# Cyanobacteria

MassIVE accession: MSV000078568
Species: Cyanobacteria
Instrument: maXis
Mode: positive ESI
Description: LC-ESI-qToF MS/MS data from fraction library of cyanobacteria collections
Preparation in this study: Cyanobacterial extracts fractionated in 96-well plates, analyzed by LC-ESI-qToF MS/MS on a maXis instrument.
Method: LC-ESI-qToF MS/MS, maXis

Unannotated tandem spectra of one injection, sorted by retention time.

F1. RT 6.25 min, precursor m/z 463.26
223.15; 12
257.92; 12
335.24; 12
342.11; 13
350.87; 12
380.18; 15
419.83; 12
420.17; 12
442.21; 22
463.30; 100

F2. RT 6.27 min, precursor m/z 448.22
146.85; 1
234.15; 4
235.15; 1
322.04; 1
365.14; 1
401.24; 1
419.19; 1
446.29; 1
448.26; 100
448.32; 1

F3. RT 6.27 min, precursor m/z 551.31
127.03; 5
142.05; 5
183.11; 5
199.09; 13
271.15; 5
325.24; 6
465.25; 9
549.33; 13
551.09; 6
551.35; 100

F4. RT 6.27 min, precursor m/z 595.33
183.10; 8
185.08; 6
196.85; 5
215.10; 6
226.95; 6
434.92; 6
450.04; 5
455.74; 6
595.38; 100
595.45; 9

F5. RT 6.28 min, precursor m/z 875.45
204.02; 3
227.64; 2
234.15; 11
279.28; 3
448.26; 100
449.26; 29
450.26; 34
451.26; 13
452.26; 4
787.39; 3

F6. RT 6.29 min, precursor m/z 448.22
234.15; 4
235.15; 1
383.15; 1
446.29; 1
448.26; 100

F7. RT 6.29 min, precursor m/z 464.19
151.14; 9
215.09; 8
269.05; 9
308.69; 8
377.19; 8
378.20; 13
437.18; 8
442.20; 8
464.23; 100
464.31; 48

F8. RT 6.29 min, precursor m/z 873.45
234.15; 4
448.26; 100
449.26; 35
450.26; 39
451.26; 11
452.26; 3

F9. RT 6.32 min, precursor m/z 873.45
226.95; 5
243.94; 4
311.37; 4
363.14; 4
448.26; 100
448.47; 4
449.26; 35
450.26; 42
450.82; 4
451.26; 11

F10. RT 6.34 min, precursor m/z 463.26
132.98; 5
181.06; 6
243.12; 5
250.41; 5
337.17; 8
377.20; 8
419.18; 4
442.20; 5
463.30; 100
463.53; 5

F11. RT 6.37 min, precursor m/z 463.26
135.05; 4
145.02; 5
214.18; 6
218.08; 4
364.85; 5
377.19; 9
418.88; 5
435.47; 5
460.26; 7
463.30; 100

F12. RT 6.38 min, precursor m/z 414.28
165.09; 8
172.95; 10
207.10; 10
257.04; 10
271.15; 100
272.16; 17
371.15; 12
373.24; 10
397.29; 43
398.30; 25

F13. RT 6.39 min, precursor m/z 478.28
187.05; 7
213.56; 7
329.20; 13
434.26; 23
441.68; 7
443.21; 10
449.28; 12
456.23; 8
478.32; 100
478.47; 7

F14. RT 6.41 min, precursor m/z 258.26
147.11; 7
162.98; 7
190.99; 7
218.15; 7
227.08; 7
227.13; 7
245.71; 6
247.56; 8
256.30; 13
258.28; 100

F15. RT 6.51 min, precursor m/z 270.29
48.30; 6
141.12; 5
148.08; 5
151.08; 5
153.17; 6
183.11; 5
225.22; 6
235.17; 5
270.17; 7
270.32; 100

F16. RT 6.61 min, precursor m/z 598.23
240.08; 8
244.13; 18
332.24; 7
367.20; 9
409.18; 6
413.16; 6
500.25; 6
595.38; 13
596.38; 13
598.29; 100

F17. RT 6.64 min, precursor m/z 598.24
152.07; 4
240.09; 6
244.13; 9
266.12; 9
332.24; 8
367.20; 4
395.20; 8
409.00; 4
595.39; 16
598.29; 100

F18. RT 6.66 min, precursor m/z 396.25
121.10; 8
133.09; 8
135.08; 8
203.03; 9
205.10; 8
270.62; 9
271.15; 26
308.89; 9
393.26; 10
396.29; 100

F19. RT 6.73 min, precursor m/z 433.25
137.13; 4
149.13; 5
220.94; 6
226.95; 19
293.14; 4
312.31; 5
402.62; 5
413.10; 6
431.26; 5
433.29; 100

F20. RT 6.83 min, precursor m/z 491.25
50.04; 3
139.05; 3
264.57; 4
267.20; 3
288.92; 14
443.19; 3
465.16; 3
488.35; 3
491.30; 100
491.37; 5

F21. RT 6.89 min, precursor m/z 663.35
291.16; 98
292.17; 18
309.17; 100
310.18; 38
327.18; 27
335.22; 30
349.18; 16
351.19; 20
357.20; 15
663.41; 86

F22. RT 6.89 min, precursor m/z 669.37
71.00; 4
104.99; 8
297.18; 29
298.18; 11
335.18; 3
357.16; 5
357.20; 100
358.20; 25
359.20; 4
649.43; 11

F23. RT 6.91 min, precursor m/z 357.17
104.99; 5
182.11; 4
236.15; 5
297.18; 38
298.18; 8
298.82; 4
311.87; 4
317.21; 4
355.29; 5
357.20; 100

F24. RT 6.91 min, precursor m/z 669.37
104.99; 11
235.20; 4
297.18; 31
298.18; 6
331.17; 3
357.20; 100
358.20; 18
359.21; 3
649.43; 5
666.42; 3

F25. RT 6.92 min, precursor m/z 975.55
291.16; 46
309.17; 12
310.17; 11
327.18; 17
351.18; 37
357.20; 49
369.19; 26
663.41; 100
664.42; 49
669.43; 21

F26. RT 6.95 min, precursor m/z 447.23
109.11; 8
151.53; 8
241.10; 7
335.15; 17
335.22; 27
363.73; 8
364.22; 8
365.15; 10
444.35; 8
447.27; 100

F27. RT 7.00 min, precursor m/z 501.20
226.96; 9
321.18; 13
322.19; 9
381.20; 56
382.21; 21
413.23; 25
414.23; 18
441.22; 100
442.23; 30
501.24; 68

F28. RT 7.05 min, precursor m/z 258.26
95.34; 6
121.63; 5
141.12; 5
157.09; 5
219.11; 6
219.15; 5
228.62; 5
243.16; 5
256.26; 8
258.28; 100

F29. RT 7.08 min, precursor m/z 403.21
171.01; 7
266.43; 6
277.23; 6
288.92; 5
329.93; 7
358.95; 6
368.36; 7
382.30; 6
383.17; 7
403.24; 100

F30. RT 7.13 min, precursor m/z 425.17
189.17; 7
222.98; 7
282.63; 7
288.92; 17
289.92; 7
357.20; 11
369.19; 7
423.27; 10
423.31; 11
425.22; 100

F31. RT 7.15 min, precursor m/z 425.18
132.99; 6
272.64; 6
288.92; 12
310.41; 6
357.20; 9
365.19; 9
411.32; 7
422.26; 6
425.21; 100
425.49; 6

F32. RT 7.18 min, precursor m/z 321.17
135.00; 22
150.74; 8
188.13; 9
235.13; 9
255.94; 8
259.12; 8
279.15; 11
318.71; 9
319.14; 14
321.20; 100

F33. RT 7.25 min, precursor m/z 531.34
178.12; 9
260.13; 8
307.17; 9
334.28; 8
345.17; 9
369.18; 8
428.88; 8
470.18; 8
472.98; 9
531.39; 100

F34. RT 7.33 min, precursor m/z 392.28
150.09; 5
220.17; 10
221.17; 48
222.18; 7
236.16; 11
249.21; 5
250.18; 23
290.21; 5
374.30; 18
392.31; 100

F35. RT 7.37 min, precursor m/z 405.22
180.48; 7
237.15; 6
278.15; 6
319.23; 8
341.22; 8
345.24; 6
368.60; 6
374.30; 6
403.27; 8
405.26; 100

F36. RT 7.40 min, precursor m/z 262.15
130.08; 8
137.13; 7
154.07; 8
192.99; 8
193.05; 8
193.51; 8
249.08; 9
260.03; 9
261.83; 8
262.18; 100

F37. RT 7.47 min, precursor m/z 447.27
124.64; 8
133.09; 9
221.15; 9
226.95; 20
311.22; 9
343.91; 9
353.94; 9
401.25; 9
445.28; 14
447.31; 100

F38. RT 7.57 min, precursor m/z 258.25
51.76; 5
121.10; 5
139.01; 5
175.25; 5
177.12; 5
214.91; 5
240.78; 5
255.97; 6
256.26; 26
258.28; 100

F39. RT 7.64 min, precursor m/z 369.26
79.44; 4
281.04; 4
281.10; 5
327.23; 5
335.71; 5
351.31; 4
367.32; 3
367.39; 4
369.17; 6
369.30; 100

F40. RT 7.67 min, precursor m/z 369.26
156.14; 6
256.68; 5
279.20; 5
304.89; 4
327.23; 6
328.24; 5
353.59; 4
367.24; 19
369.24; 7
369.30; 100

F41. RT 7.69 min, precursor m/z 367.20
132.48; 5
214.02; 6
257.89; 5
306.89; 6
311.49; 6
325.22; 8
365.16; 5
365.28; 12
367.17; 6
367.24; 100

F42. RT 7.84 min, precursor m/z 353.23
107.26; 7
198.09; 7
217.00; 7
217.07; 7
233.64; 7
296.30; 7
332.31; 10
335.29; 11
353.20; 7
353.27; 100

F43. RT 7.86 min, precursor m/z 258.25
48.11; 10
129.98; 10
147.34; 11
151.59; 10
205.11; 11
243.17; 10
256.26; 30
258.07; 11
258.28; 100
258.33; 11

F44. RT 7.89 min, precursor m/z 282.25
67.36; 8
121.10; 10
156.13; 13
179.18; 8
212.19; 9
220.94; 8
247.24; 15
265.25; 8
266.26; 9
282.28; 100

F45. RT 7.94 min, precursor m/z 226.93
133.10; 84
145.93; 100
165.63; 57
175.11; 60
176.12; 54
184.95; 77
186.96; 76
202.08; 62
204.03; 55
212.16; 72

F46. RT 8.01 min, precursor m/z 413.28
155.63; 5
279.42; 4
302.99; 5
345.07; 4
352.69; 5
370.86; 5
371.16; 14
380.07; 4
380.67; 5
413.32; 100

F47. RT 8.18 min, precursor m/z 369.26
64.64; 8
175.14; 7
232.13; 7
268.27; 7
326.01; 7
326.16; 7
361.16; 7
367.20; 12
369.30; 100
369.33; 10

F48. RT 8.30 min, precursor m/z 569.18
141.13; 9
215.14; 10
226.95; 20
260.93; 9
362.93; 13
372.15; 9
428.87; 9
430.91; 14
566.37; 11
569.23; 100

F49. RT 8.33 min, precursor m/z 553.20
213.13; 9
259.09; 10
273.15; 8
280.89; 11
350.88; 8
418.88; 10
424.90; 8
550.57; 8
553.26; 100
553.57; 8

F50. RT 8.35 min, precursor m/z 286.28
206.99; 3
209.45; 3
216.92; 3
220.93; 5
256.33; 3
260.11; 3
263.43; 3
284.29; 11
284.33; 6
286.31; 100

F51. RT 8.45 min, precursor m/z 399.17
123.08; 4
128.96; 5
203.43; 4
246.97; 4
299.12; 5
305.52; 4
307.86; 5
384.23; 4
399.21; 100
399.31; 9

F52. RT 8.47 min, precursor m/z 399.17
284.91; 6
357.68; 6
358.15; 5
362.30; 5
364.36; 9
372.11; 4
381.38; 5
396.31; 5
399.21; 100
399.26; 5

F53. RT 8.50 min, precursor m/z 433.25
167.07; 8
226.95; 37
276.94; 8
277.67; 10
369.67; 8
391.86; 8
414.18; 8
431.19; 9
431.32; 9
433.29; 100

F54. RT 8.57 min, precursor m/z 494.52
158.97; 6
177.11; 9
204.91; 7
226.95; 13
235.24; 7
290.92; 7
298.87; 7
424.90; 8
492.55; 9
494.56; 100

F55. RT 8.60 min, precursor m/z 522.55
117.07; 3
158.15; 3
158.97; 3
207.10; 4
262.92; 4
307.19; 3
319.69; 4
388.84; 4
508.18; 3
522.60; 100

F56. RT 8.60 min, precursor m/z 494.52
129.97; 6
167.03; 6
202.24; 7
220.93; 5
270.30; 5
288.92; 7
407.24; 5
459.39; 5
471.80; 5
494.57; 100

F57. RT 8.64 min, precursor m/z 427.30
220.93; 9
226.95; 26
252.01; 5
269.18; 5
288.93; 7
333.59; 5
409.35; 7
423.30; 5
425.29; 14
427.34; 100

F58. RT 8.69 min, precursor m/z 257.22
103.07; 9
117.09; 11
121.12; 7
145.12; 8
149.14; 8
185.15; 8
187.17; 14
225.16; 10
237.22; 7
257.25; 100

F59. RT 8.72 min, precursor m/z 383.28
313.21; 13
314.21; 9
318.99; 7
331.22; 13
332.22; 9
363.19; 8
366.33; 7
383.28; 47
383.31; 100
383.38; 8

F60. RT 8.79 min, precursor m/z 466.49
253.77; 3
366.86; 3
427.28; 3
460.26; 3
463.27; 6
463.79; 4
464.32; 3
464.80; 3
466.32; 8
466.53; 100
